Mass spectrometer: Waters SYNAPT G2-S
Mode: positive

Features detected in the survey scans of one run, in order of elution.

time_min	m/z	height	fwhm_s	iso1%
6.92	518.237	3.1e3	8	-
6.94	703.327	6.8e3	5	-
6.94	613.288	6.2e3	6	-
6.94	231.113	5.9e3	4	-
6.94	612.617	5.8e3	4	-
6.94	382.195	5.7e3	14	-
6.94	537.267	5.4e3	9	-
6.94	918.425	5.4e3	4	-
6.94	577.276	4.7e3	8	-
6.94	667.284	4.7e3	15	-
6.94	133.061	4.6e3	6	-
6.94	294.144	4.5e3	7	-
6.94	514.265	4.0e3	8	-
6.94	277.119	3.7e3	5	-
6.94	574.796	3.6e3	5	-
6.94	662.323	3.2e3	5	-
6.94	515.271	2.8e3	17	-
6.94	602.306	2.6e3	9	-
6.94	446.241	2.4e3	11	-
6.94	404.213	2.3e3	10	-
6.94	683.316	2.3e3	8	-
6.94	247.128	2.0e3	6	-
6.95	570.304	8.5e3	4	-
6.95	738.326	8.1e3	9	-
6.95	958.402	6.3e3	4	79
6.95	795.348	5.3e3	6	-
6.95	525.256	5.1e3	4	-
6.95	716.896	5.0e3	4	-
6.95	482.224	3.7e3	9	-
6.95	188.070	2.8e3	6	-
6.97	460.238	7.3e3	9	-
6.97	334.139	7.2e3	5	-
6.97	415.193	7.1e3	10	-
6.97	683.444	7.1e3	4	-
6.97	595.309	6.0e3	6	-
6.97	390.166	5.4e3	5	-
6.97	522.264	4.5e3	7	-
6.97	538.273	4.4e3	9	-
6.97	690.338	3.8e3	7	-
6.97	846.406	3.6e3	11	-
6.97	517.257	3.1e3	14	-
6.99	350.204	8.2e3	7	-
6.99	618.305	7.4e3	14	40
6.99	468.589	7.2e3	4	72
6.99	436.735	5.1e3	5	-
6.99	726.334	5.1e3	7	-
6.99	498.247	4.5e3	13	-
6.99	633.312	4.2e3	23	-
6.99	411.219	3.7e3	13	-
6.99	623.289	3.6e3	5	-
6.99	381.212	3.5e3	5	-
6.99	590.282	3.4e3	38	-
6.99	499.242	3.1e3	18	-
6.99	522.222	3.1e3	8	-
6.99	641.304	2.6e3	7	-
6.99	558.795	2.5e3	5	-
6.99	601.277	2.3e3	13	-
7.00	626.313	7.0e3	7	-
7.00	579.276	6.8e3	8	-
7.00	147.076	6.6e3	9	-
7.00	386.132	6.1e3	4	-
7.00	490.253	6.0e3	6	-
7.00	647.307	5.7e3	13	61
7.00	664.318	5.0e3	17	-
7.00	422.741	4.1e3	6	-
7.00	545.772	4.1e3	4	-
7.00	326.171	3.9e3	27	-
7.00	559.298	3.9e3	21	-
7.00	692.323	3.6e3	19	-
7.00	616.327	3.5e3	8	-
7.00	588.287	3.4e3	16	-
7.00	519.867	3.4e3	4	-
7.00	281.095	3.3e3	8	-
7.00	520.068	3.0e3	4	-
7.00	654.308	2.7e3	12	-
7.00	448.234	2.6e3	11	-
7.02	240.097	8.4e3	6	-
7.02	455.208	8.1e3	8	-
7.02	458.224	8.0e3	4	-
7.02	354.165	6.5e3	6	-
7.02	425.196	6.1e3	9	-
7.02	575.302	5.9e3	18	-
7.02	478.228	5.8e3	8	-
7.02	358.160	5.5e3	7	-
7.02	567.264	5.3e3	8	-
7.02	472.231	4.5e3	8	-
7.02	606.292	4.5e3	9	-
7.02	697.337	4.4e3	8	-
7.02	473.235	4.4e3	11	-
7.02	887.424	4.1e3	4	-
7.02	642.345	3.6e3	12	-
7.02	445.210	3.5e3	13	-
7.02	409.147	3.4e3	4	-
7.02	519.251	3.4e3	14	-
7.02	601.313	3.2e3	15	-
7.02	700.354	2.9e3	9	-
7.02	857.416	2.9e3	5	-
7.02	645.348	2.6e3	5	-
7.04	417.233	8.2e3	18	-
7.04	496.239	7.5e3	13	-
7.04	477.239	7.0e3	12	-
7.04	533.270	6.4e3	7	55
7.04	330.165	5.7e3	6	-
7.04	644.312	4.5e3	15	-
7.04	356.180	3.4e3	7	-
7.04	300.155	3.3e3	21	-
7.04	643.342	3.3e3	7	-
7.04	408.732	2.5e3	4	-
7.06	545.288	7.1e3	10	-
7.06	287.171	6.5e3	7	-
7.06	637.305	5.7e3	24	-
7.06	530.275	5.0e3	12	-
7.06	632.324	4.7e3	13	-
7.06	742.348	4.4e3	12	-
7.06	424.215	4.0e3	12	-
7.06	465.243	3.7e3	10	-
7.06	691.327	3.7e3	11	-
7.06	762.361	3.3e3	10	-
7.06	245.113	3.2e3	4	-
7.06	535.281	2.8e3	7	-
7.06	656.296	2.5e3	11	-
7.06	136.076	2.0e3	10	-
7.07	522.739	8.1e3	7	83
7.07	888.394	8.1e3	6	-
7.07	457.264	7.3e3	32	-
7.07	657.986	6.9e3	5	153
7.07	889.385	6.4e3	7	-
7.07	588.292	6.3e3	6	-
7.07	479.249	5.9e3	9	-
7.07	576.281	5.6e3	7	-
7.07	506.772	4.6e3	8	-
7.07	524.264	3.2e3	25	-
7.07	431.200	2.1e3	7	-
7.09	441.224	7.0e3	8	-
7.09	718.333	6.3e3	9	62
7.09	589.298	4.9e3	10	-
7.09	657.272	4.5e3	6	-
7.09	495.254	4.0e3	36	-
7.09	736.340	3.8e3	12	-
7.09	530.756	3.8e3	10	-
7.09	616.316	3.8e3	5	-
7.09	324.132	3.8e3	6	-
7.09	676.329	3.4e3	14	-
7.09	608.303	3.3e3	11	-
7.09	748.357	2.9e3	31	-
7.09	662.325	2.8e3	11	-
7.09	732.346	2.3e3	9	-
7.09	527.237	2.0e3	9	-
7.12	442.265	8.2e3	11	-
7.12	622.316	7.9e3	9	-
7.12	403.217	6.4e3	31	-
7.12	385.244	6.3e3	12	-
7.12	439.216	5.1e3	19	-
7.12	511.246	4.8e3	12	102
7.12	647.315	4.7e3	14	-
7.12	505.732	4.7e3	5	-
7.12	606.257	4.0e3	8	-
7.12	689.331	3.9e3	9	-
7.12	118.086	3.5e3	30	-
7.12	328.186	3.5e3	7	-
7.12	625.302	2.7e3	9	-
7.14	489.310	6.5e3	4	-
7.14	560.291	6.5e3	6	-
7.14	530.224	6.4e3	7	-
7.14	582.275	6.3e3	15	-
7.14	422.243	5.2e3	4	-
7.14	558.281	4.7e3	7	-
7.14	552.264	4.7e3	14	-
7.14	515.212	4.4e3	16	-
7.14	746.354	4.0e3	14	-
7.14	635.307	3.8e3	10	-
7.14	659.327	3.6e3	14	-
7.14	629.317	3.4e3	17	-
7.14	604.285	3.3e3	17	-
7.14	709.330	3.2e3	8	-
7.15	501.776	5.7e3	8	98
7.15	225.123	5.4e3	5	-
7.15	580.266	5.0e3	6	-
7.15	385.065	4.9e3	4	-
7.15	807.377	3.3e3	4	-
7.15	698.335	3.3e3	19	-
7.15	731.334	2.9e3	7	-
7.15	683.325	2.5e3	8	-
7.17	200.092	8.4e3	10	-
7.17	231.113	7.7e3	5	-
7.17	703.344	7.2e3	13	-
7.17	479.213	7.1e3	8	-
7.17	259.109	7.0e3	4	-
7.17	334.140	6.4e3	5	-
7.17	301.152	6.0e3	7	-
7.17	317.111	5.9e3	5	-
7.17	639.298	5.0e3	17	-
7.17	537.339	4.1e3	4	-
7.17	521.266	3.7e3	14	-
7.17	526.544	3.3e3	4	-
7.17	364.150	2.8e3	4	-
7.17	577.302	2.6e3	6	-
7.17	780.379	2.4e3	8	-
7.19	544.554	7.6e3	4	-
7.19	579.673	6.3e3	4	-
7.19	599.339	6.1e3	7	-
7.19	514.287	5.0e3	17	-
7.19	573.285	5.0e3	6	-
7.19	595.272	4.5e3	16	-
7.19	468.238	4.4e3	7	-
7.19	750.342	4.2e3	14	-
7.19	744.363	3.9e3	12	-
7.19	528.204	3.8e3	11	-
7.19	663.311	3.3e3	9	-
7.19	688.344	3.0e3	6	-
7.19	526.256	2.9e3	5	-
7.19	474.201	2.9e3	6	-
7.19	670.316	2.7e3	9	-
7.19	734.338	2.6e3	10	-
7.19	627.291	2.4e3	10	-
7.20	410.191	6.7e3	11	-
7.20	457.226	5.3e3	8	-
7.20	284.196	5.1e3	5	-
7.20	445.203	5.1e3	12	-
7.20	747.361	4.6e3	6	-
7.20	638.321	4.3e3	6	-
7.20	550.765	3.7e3	4	-
7.20	542.290	3.5e3	6	-
7.20	913.440	3.4e3	4	-
7.20	756.361	3.3e3	7	-
7.20	386.237	3.0e3	9	-
7.20	515.270	2.7e3	7	-
7.20	540.271	2.7e3	7	-
7.20	725.330	2.0e3	11	-
7.20	625.270	2.0e3	10	-
7.20	765.344	1.9e3	6	-
7.20	641.276	1.8e3	10	-
7.22	532.287	8.4e3	9	-
7.22	536.271	7.8e3	7	-
7.22	270.095	6.5e3	6	-
7.22	359.228	4.6e3	6	-
7.22	472.248	3.8e3	9	-
7.22	520.240	3.6e3	16	-
7.22	516.308	3.6e3	10	-
7.22	501.271	3.3e3	11	-
7.22	743.350	2.8e3	31	-
7.22	742.332	2.8e3	5	-
7.22	710.326	2.7e3	15	-
7.24	235.108	6.3e3	5	-
7.24	544.620	5.6e3	5	-
7.24	701.339	5.6e3	10	-
7.24	587.297	5.5e3	5	-
7.24	495.210	4.9e3	5	-
7.24	275.139	4.9e3	5	-
7.24	531.266	4.8e3	7	-
7.24	594.274	4.4e3	6	-
7.24	500.273	4.0e3	7	-
7.24	476.221	3.6e3	13	-
7.24	643.315	3.5e3	11	-
7.24	705.331	3.2e3	11	-
7.24	654.316	3.2e3	5	-
7.24	679.318	2.9e3	6	-
7.24	649.299	2.7e3	10	-
7.24	544.953	2.7e3	4	-
7.24	781.358	2.3e3	4	-
7.24	455.208	2.2e3	11	-
7.24	674.322	2.1e3	5	-
7.26	443.249	8.4e3	10	26
7.26	470.297	5.5e3	9	-
7.26	487.215	5.4e3	6	-
7.26	354.199	5.0e3	4	-
7.26	582.269	4.9e3	8	-
7.26	580.260	4.2e3	8	-
7.26	714.365	4.1e3	5	-
7.26	651.307	4.0e3	7	-
7.26	479.255	3.9e3	14	-
7.26	389.179	3.8e3	4	-
7.26	318.181	3.7e3	9	-
7.26	324.190	3.1e3	10	-
7.26	716.349	3.0e3	7	-
7.26	675.336	2.8e3	5	-
7.26	592.275	2.8e3	10	-
7.26	743.366	2.6e3	9	-
7.26	441.701	2.4e3	4	-
7.26	782.356	1.9e3	6	-
7.27	512.157	6.5e3	4	-
7.27	627.360	6.2e3	5	-
7.27	183.149	5.3e3	8	-
7.27	550.290	4.5e3	11	-
7.27	681.305	4.3e3	14	-
7.27	660.318	4.3e3	6	-
7.27	591.277	4.1e3	8	-
7.27	529.233	3.9e3	6	-
7.27	546.221	3.5e3	4	-
7.27	694.325	3.4e3	8	-
7.27	619.312	3.2e3	16	-
7.27	693.341	3.2e3	7	-
7.27	497.229	2.7e3	5	-
7.27	714.320	2.6e3	8	-
7.27	573.311	2.4e3	7	-
7.27	516.251	2.3e3	21	-
7.27	332.217	2.3e3	6	-
7.27	470.231	2.2e3	9	-
7.27	411.220	1.9e3	11	-
7.29	406.161	7.1e3	4	-
7.29	663.303	6.3e3	6	39
7.29	372.133	4.5e3	4	-
7.29	576.289	4.1e3	10	-
7.29	723.339	3.8e3	8	-
7.29	641.306	3.4e3	9	-
7.29	567.283	2.6e3	20	-
7.29	538.275	2.6e3	6	-
7.29	534.248	2.4e3	11	-
7.29	528.262	2.4e3	8	-
7.29	416.132	2.3e3	5	-
7.29	530.266	2.0e3	9	-
7.31	504.256	8.3e3	9	-
7.31	419.191	7.6e3	12	-
7.31	526.239	6.9e3	7	-
7.31	374.228	6.5e3	8	-
7.31	600.334	6.3e3	5	-
7.31	597.290	5.5e3	10	-
7.31	568.272	5.2e3	20	-
7.31	903.430	4.1e3	4	-
7.31	601.310	3.6e3	8	-
7.31	396.209	3.1e3	9	-
7.31	404.179	2.6e3	14	-
7.31	836.400	2.5e3	4	-
7.31	397.209	2.5e3	8	-
7.31	713.335	2.1e3	6	-
7.32	488.269	6.6e3	9	-
7.32	816.380	3.8e3	7	57
7.32	492.241	3.8e3	7	-
7.32	604.295	3.5e3	16	-
7.32	702.364	3.4e3	6	-
7.32	616.319	2.6e3	9	-
7.32	480.230	2.5e3	8	-
7.32	731.379	1.5e3	9	-
7.34	399.260	5.8e3	5	-
7.34	471.185	5.1e3	7	-
7.34	634.310	3.8e3	15	-
7.34	724.333	3.5e3	14	55
7.34	477.194	3.5e3	8	-
7.34	381.184	3.4e3	6	-
7.34	640.299	3.2e3	18	-
7.34	685.299	2.5e3	10	-
7.34	757.384	2.5e3	5	-
7.34	862.403	2.0e3	9	-
7.34	507.249	1.9e3	9	-
7.36	444.176	8.2e3	5	-
7.36	406.197	6.6e3	5	-
7.36	378.141	6.0e3	9	-
7.36	182.081	5.3e3	4	-
7.36	701.348	4.8e3	7	-
7.36	633.306	3.7e3	22	-
7.36	506.540	3.6e3	4	83
7.36	568.252	3.6e3	8	-
7.36	686.337	3.5e3	10	57
7.36	790.369	3.4e3	4	-
7.36	482.117	3.3e3	9	-
7.36	745.326	2.8e3	8	-
7.36	622.823	2.8e3	4	-
7.36	631.307	2.4e3	13	-
7.36	672.325	2.4e3	14	-
7.36	706.332	2.3e3	13	-
7.36	764.328	2.2e3	7	-
7.36	136.076	2.2e3	11	-
7.36	653.276	2.1e3	8	-
7.36	464.214	2.1e3	8	-
7.36	853.390	1.9e3	7	-
7.36	740.328	1.8e3	9	-
7.38	855.424	8.5e3	5	53
7.38	877.405	8.3e3	5	47
7.38	321.082	7.7e3	4	-
7.38	657.590	5.9e3	4	-
7.38	513.246	5.6e3	10	-
7.38	625.797	4.8e3	5	-
7.38	375.200	4.8e3	5	-
7.38	326.206	4.0e3	5	-
7.38	765.338	4.0e3	9	-
7.38	433.206	3.5e3	10	-
7.38	259.108	3.4e3	4	-
7.38	806.399	3.2e3	8	-
7.38	390.168	2.7e3	4	-
7.38	511.236	2.7e3	16	-
7.38	580.295	2.4e3	14	-
7.38	776.364	2.2e3	7	-
7.38	555.243	1.6e3	9	-
7.39	689.361	5.8e3	4	-
7.39	554.233	5.0e3	8	-
7.39	563.281	4.5e3	11	-
7.39	609.285	4.2e3	11	-
7.39	629.299	4.2e3	6	-
7.39	610.298	4.1e3	14	-
7.39	407.229	4.0e3	6	-
7.39	425.237	3.9e3	4	-
7.39	616.305	3.9e3	7	-
7.39	647.323	3.8e3	13	-
7.39	738.326	3.6e3	16	-
7.39	583.277	2.8e3	12	-
7.39	709.326	2.7e3	6	-
7.39	542.284	2.4e3	14	-
7.39	758.369	1.9e3	7	-
7.41	562.281	7.2e3	8	-
7.41	427.770	7.0e3	5	-
